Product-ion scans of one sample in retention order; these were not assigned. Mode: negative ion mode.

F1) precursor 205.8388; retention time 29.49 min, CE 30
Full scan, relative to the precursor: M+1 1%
Product m/z, height
72.9916, 9
101.0036, 11
125.8717, 72
131.0137, 19
157.8620, 100
159.0084, 15
160.8401, 31
161.8488, 44
176.0361, 15
176.9703, 14

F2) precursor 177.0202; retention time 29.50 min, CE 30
Product m/z, height
78.9574, 5
100.0077, 11
101.0036, 100
131.0151, 6
133.0295, 12
141.8674, 10
146.0259, 30
175.0040, 19
177.0193, 7

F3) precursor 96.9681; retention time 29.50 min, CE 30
Product m/z, height
78.9574, 100
79.9556, 9

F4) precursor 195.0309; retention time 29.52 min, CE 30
Product m/z, height
89.0034, 5
160.8403, 100

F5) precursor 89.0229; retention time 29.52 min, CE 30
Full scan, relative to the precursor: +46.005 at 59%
Product m/z, height
56.9431, 7
59.0125, 10
60.9915, 14
72.9455, 8
89.0233, 100

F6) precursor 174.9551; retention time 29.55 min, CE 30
Product m/z, height
72.9917, 14
75.0074, 6
100.0079, 19
101.0037, 38
118.9646, 9
130.9427, 15
145.0284, 15
146.0258, 29
146.9594, 100

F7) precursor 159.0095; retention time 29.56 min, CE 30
Product m/z, height
69.9599, 1
71.9576, 2
97.0644, 1
100.0079, 5
101.0035, 18
102.9868, 1
115.0202, 1
130.9821, 5
159.0102, 100

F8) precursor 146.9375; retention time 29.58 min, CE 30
Product m/z, height
101.0036, 69
102.9472, 100
113.0053, 51
124.9275, 53
133.0833, 48

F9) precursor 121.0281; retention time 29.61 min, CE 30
Product m/z, height
50.1117, 4
50.5868, 4
52.4524, 4
72.6750, 7
108.7258, 4
121.0280, 100

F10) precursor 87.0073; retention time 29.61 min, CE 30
Product m/z, height
52.1396, 35
71.3495, 36
72.9455, 41
73.1540, 29
73.6532, 29
87.0075, 100

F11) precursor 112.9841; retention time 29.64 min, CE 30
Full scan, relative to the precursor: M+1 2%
Product m/z, height
68.9943, 100

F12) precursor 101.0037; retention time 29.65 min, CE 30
Product m/z, height
57.0329, 7
69.0073, 7
72.0718, 11
101.0036, 100

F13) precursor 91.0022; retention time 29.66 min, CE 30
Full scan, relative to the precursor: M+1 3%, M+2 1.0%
Product m/z, height
70.9714, 75
72.9922, 100
82.2980, 89

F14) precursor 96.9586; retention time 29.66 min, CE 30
Product m/z, height
78.9574, 36
79.9556, 3
96.9584, 100

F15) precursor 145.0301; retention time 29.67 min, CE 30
Product m/z, height
77.9196, 6
84.0629, 7
87.0244, 24
101.0036, 23
145.0300, 100

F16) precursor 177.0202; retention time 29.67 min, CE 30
Product m/z, height
78.9574, 5
100.0077, 15
101.0035, 100
131.0149, 8
133.0307, 16
141.8672, 9
146.0257, 38
175.0038, 24
177.0192, 10

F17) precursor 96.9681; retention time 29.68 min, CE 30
Product m/z, height
71.2467, 6
78.9574, 100
79.9557, 14

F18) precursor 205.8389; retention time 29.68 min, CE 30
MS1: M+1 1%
Product m/z, height
101.0036, 19
117.0354, 11
125.8716, 82
131.0142, 20
157.8621, 100
159.0084, 13
160.8399, 33
161.8491, 59
176.0361, 10
176.9703, 10

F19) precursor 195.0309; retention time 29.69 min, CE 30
Product m/z, height
160.8403, 100

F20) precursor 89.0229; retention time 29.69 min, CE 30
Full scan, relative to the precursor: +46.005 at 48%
Product m/z, height
59.0125, 11
59.9171, 6
60.9915, 12
72.9916, 12
89.0233, 100

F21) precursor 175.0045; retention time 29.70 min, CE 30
Product m/z, height
72.9918, 11
75.0074, 7
100.0078, 20
101.0036, 40
118.9647, 9
130.9427, 14
145.0284, 18
146.0258, 38
146.9593, 100

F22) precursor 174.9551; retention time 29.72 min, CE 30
Product m/z, height
72.9917, 17
75.0074, 8
100.0078, 22
101.0037, 40
117.0353, 4
118.9647, 8
130.9426, 16
145.0287, 17
146.0260, 29
146.9593, 100

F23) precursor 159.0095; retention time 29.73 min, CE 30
Product m/z, height
55.0256, 1
71.9570, 1
86.9921, 1
99.8760, 1
100.0077, 7
101.0036, 19
102.9878, 1
115.0190, 2
130.9824, 5
159.0102, 100

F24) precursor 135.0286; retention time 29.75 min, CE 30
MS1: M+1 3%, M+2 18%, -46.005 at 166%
Product m/z, height
75.0074, 100
121.8621, 62
127.0589, 46
135.0295, 60

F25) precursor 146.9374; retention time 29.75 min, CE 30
Product m/z, height
55.0655, 32
71.2319, 100
102.9482, 43

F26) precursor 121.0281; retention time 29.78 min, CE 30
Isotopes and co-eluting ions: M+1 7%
Product m/z, height
50.8348, 4
51.4831, 4
85.5121, 4
86.5489, 5
87.9824, 4
94.4038, 5
121.0281, 100

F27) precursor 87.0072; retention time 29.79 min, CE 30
Product m/z, height
61.9820, 31
66.6220, 25
67.4119, 27
87.0075, 100

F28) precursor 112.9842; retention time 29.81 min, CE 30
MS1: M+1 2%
Product m/z, height
68.9943, 100

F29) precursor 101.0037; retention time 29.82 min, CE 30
Product m/z, height
62.0575, 8
66.8635, 7
67.4518, 8
67.7412, 8
101.0036, 100

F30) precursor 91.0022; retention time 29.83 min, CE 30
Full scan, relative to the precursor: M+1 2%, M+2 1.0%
Product m/z, height
67.4261, 96
72.0694, 100
72.9916, 88

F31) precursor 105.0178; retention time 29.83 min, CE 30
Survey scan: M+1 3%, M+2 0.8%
Product m/z, height
58.0551, 3
59.0126, 17
72.9917, 60
75.0074, 11
105.0179, 100

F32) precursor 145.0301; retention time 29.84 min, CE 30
Product m/z, height
64.4279, 6
72.3144, 7
87.0244, 18
101.0036, 22
145.0304, 100

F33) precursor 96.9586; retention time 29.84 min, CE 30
Product m/z, height
78.9574, 32
79.9555, 5
96.9584, 100

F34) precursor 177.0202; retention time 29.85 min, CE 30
Product m/z, height
78.9573, 7
100.0077, 12
101.0036, 100
131.0151, 5
133.0307, 14
141.8675, 9
146.0258, 39
175.0041, 21
177.0194, 8

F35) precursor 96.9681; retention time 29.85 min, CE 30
Product m/z, height
78.9574, 100
79.9558, 10

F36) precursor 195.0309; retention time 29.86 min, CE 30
Product m/z, height
89.0034, 4
160.8403, 100

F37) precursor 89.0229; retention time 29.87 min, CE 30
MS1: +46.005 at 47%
Product m/z, height
59.0125, 9
60.9915, 23
72.9916, 10
80.0568, 6
87.1153, 7
89.0233, 100

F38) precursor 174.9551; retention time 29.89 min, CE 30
Product m/z, height
72.9916, 17
75.0074, 10
100.0078, 21
101.0036, 48
118.9649, 10
130.9425, 12
145.0285, 17
146.0260, 33
146.9593, 100

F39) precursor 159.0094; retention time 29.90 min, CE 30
Product m/z, height
59.0120, 1
71.9576, 2
100.0070, 6
101.0036, 15
102.9868, 1
115.0190, 1
116.0022, 1
130.9828, 6
131.9849, 1
159.0102, 100

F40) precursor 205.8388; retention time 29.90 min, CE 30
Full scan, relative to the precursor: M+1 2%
Product m/z, height
101.0036, 20
125.8718, 76
131.0136, 25
157.8622, 100
159.0084, 10
160.8403, 33
161.8494, 47
162.9819, 11
176.0361, 13
176.9703, 15

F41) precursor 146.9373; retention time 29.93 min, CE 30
Product m/z, height
55.4759, 38
59.4674, 43
60.1757, 42
61.1872, 35
71.2313, 100
90.1549, 35
112.6768, 39
133.7527, 42

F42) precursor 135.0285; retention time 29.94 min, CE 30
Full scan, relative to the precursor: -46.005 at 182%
Product m/z, height
72.9455, 71
75.0074, 100
87.0075, 84
124.0448, 63
135.0280, 97

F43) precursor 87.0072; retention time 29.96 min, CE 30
Product m/z, height
51.3519, 24
53.6154, 24
84.3671, 23
87.0075, 100

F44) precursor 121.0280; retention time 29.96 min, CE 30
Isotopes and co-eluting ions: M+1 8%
Product m/z, height
72.0062, 5
74.9274, 5
113.0657, 5
121.0279, 100

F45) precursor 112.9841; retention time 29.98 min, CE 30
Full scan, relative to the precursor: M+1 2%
Product m/z, height
68.9943, 100

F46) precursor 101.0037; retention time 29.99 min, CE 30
Product m/z, height
72.1822, 11
92.3347, 9
94.7239, 9
101.0037, 100

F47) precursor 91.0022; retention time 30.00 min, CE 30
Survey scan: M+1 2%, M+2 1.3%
Product m/z, height
72.5154, 100
79.1280, 58
84.2944, 66
85.0393, 66

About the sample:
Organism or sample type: Homo sapiens
MS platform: Agilent 6545 QTOF
This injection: material: breast cancer cells; strain: MDA-MB-231; extract: 80% methanol; genotype: control (empty vector); chromatography: Reversed phase; Agilent InfityLab Poroshell 120 SB-C18 (100 x 2.1mm, 2.7um)
Project: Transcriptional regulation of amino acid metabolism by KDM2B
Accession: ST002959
